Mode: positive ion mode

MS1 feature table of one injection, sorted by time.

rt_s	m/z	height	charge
918	539.543	2.1e1	-
919	592.272	4.2e1	-
919	606.599	3.2e1	-
919	338.349	2.7e1	-
919	484.489	2.5e1	-
919	112.967	1.8e1	-
919	589.566	1.7e1	-
919	337.286	1.6e1	-
919	620.624	3.3e1	-
919	624.635	2.9e1	-
919	572.515	2.5e1	-
919	664.688	2.1e1	-
919	113.520	1.9e1	-
920	634.633	3.4e1	-
920	574.540	3.2e1	1
920	508.484	3.0e1	-
920	167.987	1.7e1	-
920	101.967	1.6e1	-
920	688.691	1.5e1	-
920	758.547	1.5e1	-
920	796.582	3.9e1	-
920	636.646	3.1e1	-
920	610.633	3.0e1	-
920	507.269	2.6e1	-
920	633.426	1.8e1	-
920	256.917	1.7e1	-
921	537.537	2.6e1	-
921	481.313	1.5e1	-
921	831.481	1.4e1	-
921	144.988	5.7e1	-
921	145.960	5.2e1	-
921	778.544	5.0e1	-
921	620.618	3.6e1	-
921	624.653	2.3e1	-
921	102.127	1.3e1	-
922	103.960	2.0e1	-
922	401.294	1.5e1	-
922	677.676	1.4e1	-
922	522.511	3.3e1	-
922	520.490	2.5e1	-
922	609.628	2.3e1	-
922	619.603	1.4e1	-
923	648.648	3.2e1	-
923	590.572	4.1e1	-
923	560.530	3.3e1	-
923	508.493	3.1e1	-
923	418.239	2.5e1	-
923	596.628	2.2e1	-
923	511.500	2.1e1	-
923	480.452	2.1e1	-
923	676.677	2.0e1	-
923	759.552	1.7e1	-
923	597.498	1.4e1	-
924	550.533	5.1e1	-
924	534.508	4.0e1	-
924	634.623	3.5e1	-
924	526.534	3.1e1	-
924	245.888	3.0e1	-
924	635.637	2.1e1	-
924	979.420	1.4e1	-
924	608.622	3.9e1	-
924	146.985	3.0e1	-
924	688.683	2.2e1	-
924	163.993	2.1e1	-
924	513.516	1.3e1	-
925	564.558	4.7e1	1
925	779.557	2.7e1	-
925	662.650	2.6e1	-
925	642.594	2.2e1	-
925	494.810	2.1e1	-
925	674.674	2.1e1	-
925	879.481	1.9e1	-
925	416.238	1.9e1	-
925	815.521	5.4e1	-
925	562.538	4.9e1	-
925	796.594	4.7e1	-
925	618.597	3.3e1	-
925	512.525	2.9e1	-
925	549.524	2.6e1	-
925	658.646	2.2e1	-
925	532.479	2.0e1	-
925	831.481	1.4e1	-
926	524.532	3.8e1	-
926	733.450	2.8e1	-
926	963.610	2.3e1	-
926	492.454	2.1e1	-
926	511.507	1.4e1	-
926	678.689	2.6e1	-
926	572.525	2.1e1	-
926	593.602	2.0e1	-
926	523.513	2.0e1	-
926	521.483	1.6e1	-
926	584.613	1.5e1	-
927	594.606	3.8e1	-
927	284.918	3.5e1	-
927	607.607	2.6e1	-
927	313.912	2.2e1	-
927	589.567	2.0e1	-
927	822.611	1.7e1	-
927	587.532	1.7e1	-
927	558.501	1.6e1	-
927	417.234	5.4e1	-
927	778.550	4.4e1	-
927	578.563	4.3e1	-
927	567.571	2.3e1	-
927	507.280	2.1e1	-
927	561.525	1.7e1	-
927	979.401	1.5e1	-
928	802.552	3.5e1	-
928	241.890	3.0e1	-
928	644.596	2.7e1	-
928	637.663	2.1e1	-
928	547.504	1.7e1	-
928	112.090	1.6e1	-
928	506.470	1.5e1	-
928	167.991	1.5e1	-
929	144.985	6.1e1	-
929	782.575	2.6e1	-
929	512.521	2.5e1	-
929	586.535	2.5e1	-
929	725.423	2.2e1	-
929	117.963	2.0e1	-
929	549.534	1.9e1	-
929	640.687	1.6e1	-
929	224.998	1.5e1	-
929	606.602	4.4e1	-
929	550.545	4.3e1	-
929	560.521	2.9e1	-
929	660.656	2.4e1	-
930	165.993	4.3e1	-
930	417.241	2.9e1	-
930	539.538	2.6e1	-
930	286.916	2.0e1	-
930	651.673	1.8e1	-
930	758.579	1.5e1	-
930	592.585	4.8e1	-
930	619.603	1.7e1	-
931	156.994	2.1e1	-
931	572.522	2.0e1	-
931	182.200	2.0e1	-
931	441.323	5.3e1	-
931	548.527	4.6e1	-
931	284.914	2.8e1	-
931	623.649	2.6e1	-
931	802.540	1.9e1	-
932	522.508	3.9e1	-
932	582.594	3.8e1	-
932	165.996	3.7e1	-
932	453.796	2.6e1	-
932	567.576	2.4e1	-
932	674.655	2.3e1	-
932	688.676	2.3e1	-
932	528.561	2.1e1	-
932	535.504	2.0e1	-
932	445.321	2.0e1	-
932	684.649	1.6e1	-
932	620.624	3.6e1	-
932	484.487	3.4e1	-
932	496.480	2.9e1	-
932	609.619	2.0e1	-
932	597.629	1.8e1	-
932	100.961	1.7e1	-
932	470.476	1.7e1	-
933	536.520	4.7e1	-
933	546.506	3.1e1	-
933	145.960	3.9e1	-
933	618.594	3.7e1	-
933	610.634	3.6e1	-
933	661.645	2.1e1	-
933	480.454	1.9e1	-
934	524.516	4.7e1	-
934	783.580	2.4e1	-
934	561.525	2.2e1	-
934	625.656	2.0e1	-
934	586.548	2.0e1	-
934	506.481	2.0e1	-
934	601.545	1.5e1	-
934	140.998	6.3e1	-
934	578.571	5.1e1	-
934	186.980	5.0e1	-
934	691.714	1.3e1	-
935	550.539	5.9e1	1
935	964.616	5.0e1	-
935	526.542	3.9e1	-
935	635.634	3.3e1	-
935	959.647	2.9e1	-
935	644.620	2.8e1	-
935	587.549	1.5e1	-
935	608.615	4.8e1	-
935	678.695	3.2e1	-
935	158.968	2.6e1	-
935	563.534	2.5e1	-
935	779.552	2.4e1	-
935	666.678	2.1e1	-
935	486.264	2.0e1	-
935	535.517	1.9e1	-
935	702.691	1.7e1	-
935	626.548	1.5e1	-
936	544.487	1.5e1	-
936	632.431	1.4e1	-
936	599.422	6.2e1	-
936	580.582	4.7e1	-
936	568.582	3.8e1	1
936	506.471	2.6e1	-
936	512.523	2.4e1	-
936	570.599	2.3e1	-
936	575.543	2.2e1	-
937	510.505	4.9e1	-
937	498.513	2.6e1	-
937	383.267	2.5e1	-
937	561.518	2.0e1	-
937	494.818	2.0e1	-
937	677.684	1.9e1	-
937	163.998	1.8e1	-
937	566.571	5.4e1	-
937	141.001	5.1e1	-
937	644.610	3.0e1	-
937	165.993	2.8e1	-
937	595.600	2.6e1	-
937	542.563	2.0e1	-
937	589.552	2.0e1	-
937	497.488	1.8e1	-
937	704.703	1.6e1	-
937	357.270	1.4e1	-
937	927.262	1.4e1	-
938	958.647	4.8e1	-
938	115.968	3.8e1	-
938	146.987	3.3e1	-
938	484.423	2.9e1	-
938	520.493	2.8e1	-
938	513.526	1.4e1	-
938	601.569	1.4e1	-
938	557.473	1.3e1	-
938	636.650	4.3e1	-
938	622.636	4.1e1	-
938	610.635	3.5e1	-
938	650.654	3.4e1	-
938	633.434	2.7e1	-
938	656.624	1.8e1	-
938	690.704	1.8e1	-
939	540.553	4.9e1	-
939	546.511	3.7e1	-
939	508.494	3.4e1	-
939	567.568	2.9e1	-
939	182.193	2.0e1	-
939	136.029	1.6e1	-
939	596.609	3.6e1	-
939	138.977	2.7e1	-
939	621.614	2.4e1	-
939	519.469	1.3e1	-
940	606.600	4.5e1	-
940	524.528	4.5e1	-
940	536.529	4.2e1	-
940	662.672	3.0e1	-
940	959.653	2.8e1	-
940	619.607	2.7e1	-
940	586.540	2.6e1	-
940	652.684	2.3e1	-
940	668.642	2.1e1	-
940	633.623	2.0e1	-
940	629.586	1.6e1	-
940	577.553	3.0e1	-
940	778.547	2.8e1	-
940	138.983	2.6e1	-
940	555.566	2.3e1	-
940	651.657	2.1e1	-
940	702.697	1.9e1	-
940	645.625	1.7e1	-
941	552.551	5.9e1	-
941	580.589	5.4e1	-
941	571.416	5.1e1	-
941	508.487	3.4e1	-
941	600.556	2.4e1	-
941	453.782	2.1e1	-
941	103.962	1.9e1	-
941	494.470	2.5e1	-
941	514.538	2.1e1	-
941	480.461	1.9e1	-
941	112.087	1.4e1	-
941	484.765	1.4e1	-
942	407.342	6.0e1	-
942	594.603	5.9e1	1
942	964.601	4.8e1	-
942	630.608	3.7e1	-
942	526.531	3.6e1	-
942	103.962	1.9e1	-
942	568.581	4.7e1	-
942	650.661	3.9e1	-
942	539.545	2.9e1	-
942	647.642	1.9e1	-
943	782.574	5.3e1	-
943	634.637	4.4e1	-
943	596.620	4.2e1	-
943	638.644	3.4e1	-
943	522.513	3.3e1	-
943	1011.524	2.2e1	-
943	617.559	2.2e1	-
943	511.508	2.0e1	-
943	401.290	1.6e1	-
943	675.665	1.6e1	-
943	946.642	4.9e1	-
943	562.538	4.7e1	-
943	968.532	3.0e1	-
943	284.914	2.5e1	-
943	971.549	1.8e1	-
944	574.526	5.2e1	1
944	487.769	4.1e1	2
944	560.521	3.7e1	-
944	551.542	3.5e1	-
944	577.556	3.1e1	-
944	158.966	3.0e1	-
944	665.675	2.5e1	-
944	140.968	2.5e1	-
944	702.683	2.1e1	-
944	656.605	1.8e1	-
944	509.489	1.8e1	-
944	545.484	1.4e1	-
944	906.557	6.1e1	-
944	945.546	4.2e1	-
944	485.764	3.9e1	-
944	487.760	3.9e1	2
944	602.574	3.6e1	-
944	831.491	3.5e1	-
944	955.559	2.9e1	-
944	611.639	2.8e1	-
944	494.480	2.7e1	-
944	841.528	2.5e1	-
944	486.505	1.9e1	-
944	640.581	1.4e1	-
944	1852.158	1.3e1	-
945	538.541	5.9e1	-
945	141.000	4.0e1	-
945	496.490	3.1e1	-
945	783.581	2.7e1	-
945	637.650	2.3e1	-
945	112.090	1.5e1	-
945	136.026	1.5e1	-
945	961.660	1.3e1	-
945	618.594	4.3e1	-
945	1017.541	3.4e1	-
945	605.581	2.9e1	-
945	900.544	2.6e1	-
945	563.536	2.5e1	-
945	586.532	2.4e1	-
945	561.531	2.2e1	-
945	484.770	1.7e1	-
946	865.492	6.1e1	-
946	524.517	5.5e1	-
946	573.496	5.2e1	-
946	186.982	4.8e1	-
946	313.280	3.1e1	-
946	942.569	3.0e1	-
946	706.713	2.7e1	-
946	590.571	6.4e1	-
946	636.641	4.7e1	-
946	608.626	4.3e1	-
946	1010.526	3.4e1	-
946	676.680	3.1e1	-
946	826.529	3.1e1	-
946	581.582	3.0e1	-
946	541.550	2.1e1	-
947	622.631	4.9e1	-
947	831.479	4.7e1	-
947	905.520	4.1e1	-
947	581.593	3.2e1	-
947	589.565	2.6e1	-
947	633.625	2.5e1	-
947	927.250	2.3e1	-
947	688.685	2.1e1	-
947	521.501	1.7e1	-
947	495.472	1.5e1	-
947	576.558	5.6e1	-
947	146.986	3.4e1	-
947	357.271	2.6e1	-
947	960.647	2.6e1	-
947	165.994	2.3e1	-
947	999.676	2.3e1	-
947	956.603	2.1e1	-
947	913.543	1.8e1	-
948	143.963	5.7e1	-
948	550.546	5.3e1	-
948	384.358	4.3e1	-
948	672.644	3.9e1	-
948	648.655	3.8e1	-
948	393.225	3.5e1	-
948	674.659	3.3e1	-
948	488.258	2.8e1	-
948	542.565	2.8e1	-
948	619.609	2.2e1	-
948	871.520	6.1e1	1
948	620.621	5.1e1	-
948	536.521	4.9e1	-
948	354.202	3.2e1	-
948	551.534	3.1e1	-
948	676.670	3.0e1	-
948	563.528	2.9e1	-
948	245.887	2.0e1	-
948	861.538	1.9e1	-
949	526.539	4.4e1	-
949	582.595	4.2e1	-
